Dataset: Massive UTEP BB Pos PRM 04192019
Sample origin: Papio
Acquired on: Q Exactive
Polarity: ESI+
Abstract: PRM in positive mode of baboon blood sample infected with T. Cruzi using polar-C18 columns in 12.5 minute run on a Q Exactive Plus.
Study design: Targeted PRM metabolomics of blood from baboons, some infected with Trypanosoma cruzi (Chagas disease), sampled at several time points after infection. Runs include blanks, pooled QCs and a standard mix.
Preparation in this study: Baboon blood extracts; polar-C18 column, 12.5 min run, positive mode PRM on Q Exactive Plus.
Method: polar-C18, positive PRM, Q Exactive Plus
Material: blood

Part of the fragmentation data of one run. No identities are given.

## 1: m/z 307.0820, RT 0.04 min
55.9351 (16), 57.9355 (72), 70.0716 (9), 70.0754 (7), 72.9377 (16), 84.9601 (9), 113.8699 (7), 113.9635 (13), 180.8883 (9), 182.8878 (29), 197.8910 (18), 199.8908 (38), 208.8829 (30), 215.9008 (6), 217.9018 (16), 226.8939 (14), 235.8940 (9), 237.8693 (6), 255.8805 (100), 264.8726 (6), 278.8972 (19), 283.8770 (46)

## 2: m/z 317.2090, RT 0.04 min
55.9350 (13), 72.9375 (25), 84.9598 (7), 113.9636 (6), 141.9583 (12), 159.9686 (5), 197.9133 (6), 206.8859 (8), 208.8824 (6), 220.8827 (6), 248.8999 (7), 250.8769 (6), 252.8468 (7), 265.8670 (10), 266.8733 (38), 276.8527 (8), 281.8600 (99), 283.8755 (36), 284.8813 (9), 293.8596 (100), 294.8643 (38), 299.8698 (10)

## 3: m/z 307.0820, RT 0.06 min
57.9355 (84), 70.0721 (8), 70.0754 (22), 72.9377 (10), 84.9599 (12), 113.8701 (7), 113.9639 (10), 121.9259 (7), 141.9593 (7), 142.9296 (7), 177.1293 (7), 182.8884 (15), 197.8747 (10), 197.8910 (12), 199.8909 (39), 208.8831 (9), 217.9015 (9), 255.8805 (100), 265.8669 (12), 273.8530 (10), 278.8967 (16), 283.8765 (70)

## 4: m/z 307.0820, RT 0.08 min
57.9355 (72), 70.0741 (25), 84.9600 (9), 113.8699 (7), 116.9723 (7), 180.8875 (7), 182.8880 (11), 197.8751 (11), 197.8913 (10), 199.8909 (34), 208.8827 (11), 225.8704 (8), 226.8932 (7), 227.8943 (6), 237.8697 (8), 244.7978 (6), 255.8808 (100), 265.8700 (7), 265.8974 (6), 278.8972 (12), 280.8446 (7), 283.8755 (53)

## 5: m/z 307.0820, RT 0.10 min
57.9355 (87), 67.0547 (6), 70.0738 (30), 72.9376 (11), 84.9601 (12), 113.8696 (10), 113.9636 (8), 180.8882 (8), 182.8885 (13), 197.8747 (13), 197.8912 (9), 199.8907 (37), 202.9351 (5), 208.8826 (13), 217.9008 (9), 226.8934 (11), 237.8705 (20), 255.8804 (100), 264.8723 (7), 265.8707 (9), 278.8984 (11), 283.8756 (61)

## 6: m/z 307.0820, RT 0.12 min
57.9354 (59), 70.0724 (7), 70.0758 (20), 72.9377 (6), 84.9599 (9), 113.8700 (10), 156.0925 (7), 180.8883 (11), 182.8883 (28), 197.8749 (13), 199.8906 (35), 208.8826 (13), 209.8833 (12), 217.9010 (6), 226.8940 (8), 235.8912 (7), 237.8700 (8), 255.8806 (100), 264.8704 (8), 265.8722 (8), 278.8978 (11), 283.8760 (61)

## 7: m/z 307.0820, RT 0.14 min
57.9355 (57), 70.0743 (25), 84.9600 (7), 113.9638 (6), 144.8913 (5), 180.8882 (10), 182.8885 (23), 197.8915 (11), 199.8905 (29), 201.8631 (6), 208.8830 (24), 209.8838 (11), 226.8936 (6), 237.8707 (9), 238.8722 (6), 255.8806 (100), 264.8716 (9), 265.8737 (7), 278.8983 (11), 283.8757 (61)

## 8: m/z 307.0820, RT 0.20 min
55.9350 (7), 57.9355 (61), 70.0746 (33), 81.0704 (7), 84.9600 (9), 113.8695 (23), 113.9635 (8), 180.8881 (10), 181.8814 (8), 182.8883 (11), 197.8752 (11), 197.8911 (9), 199.8907 (26), 208.8824 (13), 209.8813 (7), 217.9013 (8), 254.8818 (8), 255.8807 (100), 264.8724 (7), 265.8729 (13), 278.8983 (23), 283.8759 (61)

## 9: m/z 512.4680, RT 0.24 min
50.9447 (5), 62.0341 (5), 90.9770 (100), 158.9640 (5), 164.9908 (5), 188.0993 (5), 191.0757 (9), 226.9509 (11), 280.8775 (5), 309.7964 (5), 427.7862 (5), 458.8902 (6)

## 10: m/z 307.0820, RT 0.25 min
70.0767 (11), 90.9770 (100), 132.0032 (19), 164.9200 (61), 187.9729 (8), 219.9441 (9), 238.9071 (13)

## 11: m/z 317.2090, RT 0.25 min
95.0611 (5), 107.0610 (5), 122.0712 (10), 143.0311 (6), 152.0815 (18), 176.0820 (7), 180.8941 (100), 191.0766 (22), 197.0894 (18), 198.0873 (16), 248.8815 (24), 252.0975 (6)

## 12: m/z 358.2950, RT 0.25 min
96.9221 (10), 164.9203 (100), 222.8787 (28), 232.9081 (10), 290.8660 (10)

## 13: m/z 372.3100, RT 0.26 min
80.9484 (10), 90.9770 (100), 98.9193 (12), 100.9171 (11), 120.0031 (31), 158.9641 (10), 166.9160 (6), 235.9569 (9), 236.9065 (24), 314.1228 (5)

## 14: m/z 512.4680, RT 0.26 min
80.9483 (100), 82.9453 (90), 90.9770 (6), 96.9221 (8), 104.1073 (6), 135.0028 (6), 140.9032 (7), 164.9198 (5), 191.0401 (6), 198.8617 (9), 200.8590 (10), 206.8931 (5), 208.8906 (14), 210.8872 (5), 216.9220 (4), 221.0177 (7), 256.8203 (6), 258.8175 (17), 260.8142 (6), 266.8486 (7), 268.8458 (9), 280.0915 (9)

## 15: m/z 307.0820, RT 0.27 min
70.0754 (5), 80.9482 (5), 132.0030 (5), 132.9870 (7), 134.0178 (8), 164.9198 (4), 173.0299 (6), 180.8939 (18), 181.0074 (4), 191.0401 (100), 191.0763 (24), 238.8525 (7)

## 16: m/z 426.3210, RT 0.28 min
62.9825 (4), 80.9483 (55), 82.9452 (11), 96.9220 (25), 112.8958 (4), 114.8930 (5), 120.0029 (7), 134.0186 (43), 135.0029 (66), 164.9203 (22), 180.8936 (4), 191.0402 (100), 191.0764 (16), 192.0436 (12), 280.0914 (6), 290.8663 (4)

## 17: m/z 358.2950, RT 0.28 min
62.9823 (6), 80.9483 (60), 82.9451 (5), 96.9220 (100), 112.8958 (6), 114.8933 (5), 125.0208 (6), 136.0370 (5), 164.9201 (100), 174.0135 (15), 179.0786 (12), 181.0081 (6), 184.0941 (19), 197.1004 (15), 221.1001 (7), 222.8790 (33), 239.1107 (20), 245.0733 (11), 290.8649 (6), 341.1416 (14)

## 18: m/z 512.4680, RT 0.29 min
80.9483 (100), 82.9453 (82), 90.9769 (6), 96.9220 (25), 104.1070 (5), 135.0027 (31), 140.9032 (8), 160.0341 (10), 162.0499 (6), 176.0653 (7), 198.8621 (9), 200.8588 (8), 206.8935 (6), 208.8906 (14), 216.9221 (6), 256.8202 (8), 258.8174 (18), 260.8148 (6), 266.8493 (9), 268.8459 (9), 270.7964 (5), 280.0919 (7)

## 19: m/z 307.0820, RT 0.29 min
62.9823 (9), 74.0968 (10), 75.1002 (5), 80.9483 (8), 104.9923 (9), 112.8956 (6), 120.9871 (7), 132.0032 (5), 132.9872 (8), 134.0188 (11), 135.0027 (36), 140.0680 (69), 141.0716 (41), 162.9973 (12), 173.0294 (4), 180.8938 (9), 181.0080 (31), 191.0400 (100), 191.0759 (19)

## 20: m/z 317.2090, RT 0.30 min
62.9823 (6), 80.9483 (100), 82.9453 (67), 154.9688 (14), 191.0401 (30), 198.8621 (10), 200.8588 (4), 212.9720 (4), 280.9616 (6)

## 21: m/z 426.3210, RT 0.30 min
80.9482 (24), 82.9453 (5), 96.9220 (17), 134.0187 (4), 135.0027 (100), 140.0679 (7), 164.9202 (6), 174.0135 (15), 191.0400 (8), 192.9609 (4), 231.9721 (4), 250.9195 (11), 252.9162 (6), 299.9596 (5), 308.8784 (5), 310.8752 (7)

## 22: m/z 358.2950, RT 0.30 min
62.9823 (7), 80.9483 (52), 96.9221 (100), 120.0034 (7), 125.0209 (6), 135.0028 (17), 162.0498 (8), 164.0294 (5), 164.9203 (40), 174.0135 (62), 184.0944 (19), 184.9800 (10), 189.0733 (4), 195.9956 (5), 222.8795 (16), 231.9718 (17), 232.8935 (10), 242.9373 (5), 245.0742 (15), 289.9299 (9), 290.8650 (5), 299.9606 (8)

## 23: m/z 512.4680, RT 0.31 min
80.9483 (53), 82.9453 (36), 90.9770 (6), 96.9221 (7), 135.0027 (100), 150.9765 (5), 208.8906 (6), 216.9229 (5), 250.9193 (5), 258.8175 (8), 260.9484 (16), 270.9772 (11), 308.8785 (4), 318.9062 (5)

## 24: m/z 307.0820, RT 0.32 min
62.9823 (9), 74.0970 (11), 75.1003 (5), 80.9484 (6), 104.9924 (8), 112.8958 (5), 120.9873 (7), 132.0033 (8), 132.9871 (6), 134.0185 (11), 135.0027 (29), 140.0680 (57), 141.0716 (39), 162.9978 (7), 173.0291 (6), 180.8942 (6), 181.0082 (25), 187.9728 (4), 191.0402 (100), 191.0761 (18)

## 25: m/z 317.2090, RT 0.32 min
62.9823 (7), 80.9483 (100), 82.9453 (63), 134.0190 (6), 140.9037 (4), 154.9689 (6), 181.0082 (7), 191.0401 (66), 191.0762 (8), 198.8620 (12), 200.8590 (5), 280.9609 (4)

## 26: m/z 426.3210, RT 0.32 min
80.9483 (29), 82.9453 (6), 96.9221 (41), 134.0188 (6), 135.0027 (100), 140.0677 (9), 162.0500 (5), 164.9203 (11), 174.0134 (10), 191.0401 (14), 192.9617 (5), 232.8956 (14), 250.9196 (10), 252.9169 (6), 308.8779 (5), 310.8750 (6)

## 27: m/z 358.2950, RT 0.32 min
80.9483 (26), 96.9221 (100), 120.0030 (6), 125.0209 (11), 135.0023 (6), 162.0499 (9), 164.0294 (6), 164.9202 (26), 174.0135 (21), 184.0942 (33), 184.9791 (6), 222.8804 (9), 231.9727 (6), 232.8943 (10), 242.9373 (5), 245.0741 (18)

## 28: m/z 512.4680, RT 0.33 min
80.9483 (83), 82.9453 (58), 90.9770 (7), 96.9221 (13), 135.0027 (100), 150.9763 (6), 160.0343 (7), 162.0500 (10), 176.0652 (6), 191.0398 (6), 198.8618 (6), 200.8585 (5), 206.8938 (6), 208.8904 (11), 216.9223 (8), 219.0833 (5), 256.8197 (6), 258.8174 (15), 260.9484 (14), 266.8484 (6), 268.8464 (5), 270.9774 (10)

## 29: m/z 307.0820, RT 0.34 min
62.9823 (7), 80.9483 (9), 104.9928 (5), 132.0031 (7), 134.0184 (4), 135.0027 (11), 140.0680 (13), 141.0716 (10), 173.0294 (7), 181.0080 (13), 191.0401 (100), 191.0764 (15)

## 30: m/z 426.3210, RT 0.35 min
80.9483 (24), 82.9452 (4), 134.0187 (4), 135.0027 (100), 191.0400 (19), 250.9197 (9), 252.9163 (7), 308.8784 (5), 310.8750 (6)

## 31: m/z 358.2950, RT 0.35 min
62.9824 (17), 80.9482 (100), 82.9454 (21), 96.9220 (15), 104.9924 (18), 120.0034 (7), 164.9197 (7), 174.0135 (44), 181.0082 (23), 184.8883 (6), 184.9790 (34), 189.0736 (6), 191.0390 (6), 192.0245 (7), 197.1007 (6), 221.1007 (6), 231.9722 (6), 239.1104 (19), 241.0289 (6), 242.9377 (27), 245.0741 (21), 341.1418 (6)

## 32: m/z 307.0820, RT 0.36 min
62.9824 (5), 80.9483 (18), 132.0031 (6), 140.0678 (5), 173.0298 (7), 181.0079 (8), 191.0401 (100), 191.0760 (10)

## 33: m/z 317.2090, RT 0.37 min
80.9483 (100), 82.9453 (66), 154.9688 (4), 191.0400 (5), 198.8619 (10), 200.8589 (5)

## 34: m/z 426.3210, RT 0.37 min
80.9483 (24), 82.9454 (8), 135.0027 (100), 191.0400 (16), 250.9195 (9), 252.9170 (5), 308.8788 (5), 310.8760 (9)

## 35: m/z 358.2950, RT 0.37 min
62.9824 (21), 80.9483 (100), 82.9453 (17), 96.9220 (8), 99.9702 (5), 120.0030 (7), 135.0026 (8), 135.1100 (4), 162.9971 (5), 164.9206 (19), 174.0137 (43), 181.0086 (30), 184.8884 (6), 184.9798 (35), 192.0241 (7), 197.1007 (9), 221.1003 (6), 239.1104 (22), 241.0287 (5), 242.9392 (21), 245.0744 (19), 334.0031 (5)

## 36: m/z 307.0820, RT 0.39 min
62.9823 (9), 80.9483 (31), 132.0031 (11), 135.0026 (21), 164.9199 (8), 181.0078 (8), 191.0401 (100), 191.0762 (21)

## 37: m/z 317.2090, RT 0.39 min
80.9483 (100), 82.9453 (64), 154.9688 (7), 191.0401 (5), 198.8619 (9), 200.8591 (5)

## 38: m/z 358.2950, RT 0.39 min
62.9824 (9), 79.9964 (4), 80.9482 (100), 82.9452 (10), 96.9220 (8), 104.9927 (6), 135.0025 (31), 139.1539 (4), 164.9198 (38), 174.0134 (34), 180.8938 (6), 181.0082 (17), 184.9795 (30), 189.0726 (22), 221.0993 (5), 239.1100 (19), 242.9375 (9), 268.9501 (7), 341.1395 (5)

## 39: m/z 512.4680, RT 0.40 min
62.9824 (21), 80.9483 (75), 82.9454 (29), 96.9220 (41), 98.9192 (17), 104.1071 (13), 135.0026 (36), 150.9763 (12), 154.9689 (5), 156.9482 (5), 162.0134 (43), 162.0499 (38), 164.9196 (64), 176.0656 (100), 186.9116 (5), 221.0176 (24), 222.8789 (11), 234.0243 (5), 248.0859 (12), 280.0911 (35), 338.1169 (32), 339.1211 (5)

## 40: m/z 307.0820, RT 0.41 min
62.9824 (16), 70.0748 (5), 80.9482 (42), 82.9453 (12), 132.0033 (10), 132.9875 (4), 135.0027 (73), 162.9972 (10), 164.9193 (26), 180.8942 (16), 181.0078 (13), 186.9128 (5), 191.0400 (100), 191.0764 (15), 192.0238 (5)

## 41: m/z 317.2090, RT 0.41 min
62.9823 (7), 80.9483 (100), 82.9453 (65), 154.9687 (12), 191.0399 (10), 198.8619 (9), 200.8590 (5), 200.9746 (7), 212.9719 (6), 258.9326 (5), 280.9618 (8)

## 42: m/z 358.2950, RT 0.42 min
62.9823 (22), 80.9482 (100), 82.9451 (7), 96.9220 (10), 104.1070 (8), 135.0025 (71), 162.0128 (5), 164.9201 (78), 174.0134 (34), 177.0996 (5), 180.8935 (8), 181.0080 (8), 184.8882 (5), 184.9796 (17), 189.0725 (20), 222.8788 (7), 232.9071 (7), 239.0976 (6), 242.9371 (9), 254.2127 (6), 285.9125 (6), 290.8646 (6)

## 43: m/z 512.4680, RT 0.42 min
62.9824 (24), 80.9483 (80), 82.9454 (27), 96.9220 (21), 98.9193 (6), 104.1071 (23), 135.0031 (43), 149.0178 (5), 154.9689 (7), 162.0131 (50), 162.0497 (41), 164.9196 (64), 176.0653 (100), 186.9123 (6), 221.0181 (18), 224.8983 (6), 234.0249 (5), 244.8709 (6), 280.0911 (26), 280.8401 (5), 338.1173 (43), 338.9220 (8)

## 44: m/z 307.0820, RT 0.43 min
62.9824 (15), 70.0773 (14), 80.9485 (22), 82.9452 (12), 132.0032 (5), 132.9869 (5), 135.0027 (100), 140.0681 (21), 141.0715 (8), 164.9193 (48), 164.9280 (9), 164.9320 (8), 180.8945 (26), 181.0081 (14), 191.0401 (68), 191.0764 (8)

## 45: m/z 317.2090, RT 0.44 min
62.9823 (15), 80.9483 (100), 82.9453 (60), 135.0027 (9), 143.0311 (6), 152.0814 (5), 154.9688 (33), 191.0400 (11), 194.9613 (6), 197.0970 (4), 198.0870 (4), 198.8619 (9), 200.8596 (5), 200.9746 (8), 212.9716 (12), 238.9510 (4), 258.9333 (8), 258.9797 (5), 280.9610 (23)

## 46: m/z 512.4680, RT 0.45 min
62.9824 (20), 80.9483 (37), 82.9454 (20), 96.9222 (7), 104.1071 (8), 135.0027 (28), 149.0181 (5), 154.9691 (16), 162.0134 (49), 162.0500 (36), 164.9197 (59), 176.0656 (100), 194.9615 (4), 212.9726 (8), 218.0764 (5), 234.0242 (7), 244.8718 (5), 248.0845 (4), 280.0912 (6), 280.9613 (7), 338.1201 (35), 338.9196 (15)

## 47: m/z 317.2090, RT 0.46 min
62.9823 (21), 80.9483 (14), 82.9453 (9), 143.0311 (15), 144.0348 (7), 144.9779 (5), 154.9688 (100), 158.1169 (5), 164.9198 (6), 172.9736 (4), 194.9614 (16), 196.0942 (9), 197.0979 (20), 202.0649 (6), 212.9718 (39), 237.1286 (6), 238.9507 (12), 258.9794 (13), 280.9614 (48), 281.1178 (7), 299.1282 (6)

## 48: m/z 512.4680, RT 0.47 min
62.9824 (4), 80.9482 (7), 164.9195 (18), 174.0141 (5), 176.0655 (100), 234.0244 (9), 248.0850 (10), 338.1181 (22)

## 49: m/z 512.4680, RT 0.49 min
164.9199 (16), 176.0653 (100), 234.0239 (9), 248.0846 (11), 338.1178 (31), 396.0754 (7)

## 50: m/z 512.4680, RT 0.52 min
164.9205 (20), 176.0655 (100), 234.0243 (7), 248.0851 (12), 338.1178 (27)

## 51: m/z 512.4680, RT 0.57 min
62.9826 (8), 80.9482 (11), 164.9200 (78), 176.0655 (100), 176.8351 (5), 192.0992 (7), 218.0763 (70), 219.0801 (8), 272.0802 (26), 338.1178 (32), 402.1600 (6)

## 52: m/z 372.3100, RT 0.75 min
210.0497 (100), 211.0533 (5), 282.0708 (20)

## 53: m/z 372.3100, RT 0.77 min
70.0655 (5), 110.0716 (4), 210.0500 (100), 282.0711 (7)

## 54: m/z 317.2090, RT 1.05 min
84.9600 (29), 86.0966 (31), 98.9758 (35), 189.8667 (29), 216.8899 (32), 281.8607 (39), 283.8762 (26), 283.9111 (24), 293.8600 (100)

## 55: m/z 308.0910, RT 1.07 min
51.0298 (18), 70.0296 (19), 70.0333 (91), 101.9679 (19), 123.1362 (19), 135.0676 (85), 137.0458 (24), 169.1299 (17), 179.7917 (16), 179.8804 (17), 202.8892 (17), 213.2143 (17), 261.9722 (100), 290.9502 (32)

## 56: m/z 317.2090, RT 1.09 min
62.0021 (16), 72.9376 (22), 81.0706 (21), 84.9597 (17), 166.0107 (18), 185.0113 (22), 265.8604 (20), 281.8587 (40), 293.8592 (100)

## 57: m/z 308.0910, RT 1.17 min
58.0657 (15), 89.9560 (13), 94.0414 (13), 97.0286 (18), 135.0676 (65), 180.8888 (15), 248.9397 (18), 261.9721 (100), 290.9497 (16), 301.1284 (13)

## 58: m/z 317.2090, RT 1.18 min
84.9602 (18), 110.0712 (18), 198.0889 (14), 203.0240 (19), 236.1279 (21), 242.2350 (16), 244.8827 (15), 254.1380 (22), 281.8596 (100), 293.8607 (75), 294.8666 (23)

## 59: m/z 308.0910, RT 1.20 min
70.0328 (46), 85.0289 (11), 94.0415 (16), 113.9636 (16), 135.0676 (65), 248.9395 (16), 261.9716 (100), 290.9501 (24), 299.6961 (11)

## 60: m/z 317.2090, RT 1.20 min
84.9601 (18), 98.9756 (19), 103.9103 (16), 110.0717 (15), 131.9576 (16), 150.0541 (16), 174.9002 (16), 244.8857 (20), 254.1384 (16), 266.8730 (29), 281.8601 (73), 293.8593 (100), 299.8739 (19)

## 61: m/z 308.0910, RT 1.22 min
70.0322 (17), 70.0355 (20), 84.9601 (15), 105.0702 (12), 134.0598 (13), 135.0674 (64), 148.8905 (11), 164.0454 (15), 248.9397 (14), 261.9720 (100), 290.1595 (16), 290.9504 (59)

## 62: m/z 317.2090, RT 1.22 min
50.9396 (13), 84.0813 (20), 84.9599 (22), 119.0366 (15), 130.9698 (13), 190.1225 (19), 281.8598 (67), 283.8753 (25), 293.8599 (100), 294.8679 (21)

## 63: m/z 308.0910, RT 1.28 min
70.0319 (20), 86.0965 (7), 94.0413 (27), 97.0287 (7), 108.0578 (6), 118.0414 (9), 118.0648 (6), 135.0681 (52), 218.8665 (7), 244.9453 (9), 247.8091 (7), 248.9405 (16), 261.9720 (100), 272.1500 (10), 290.1587 (24), 290.9502 (39)
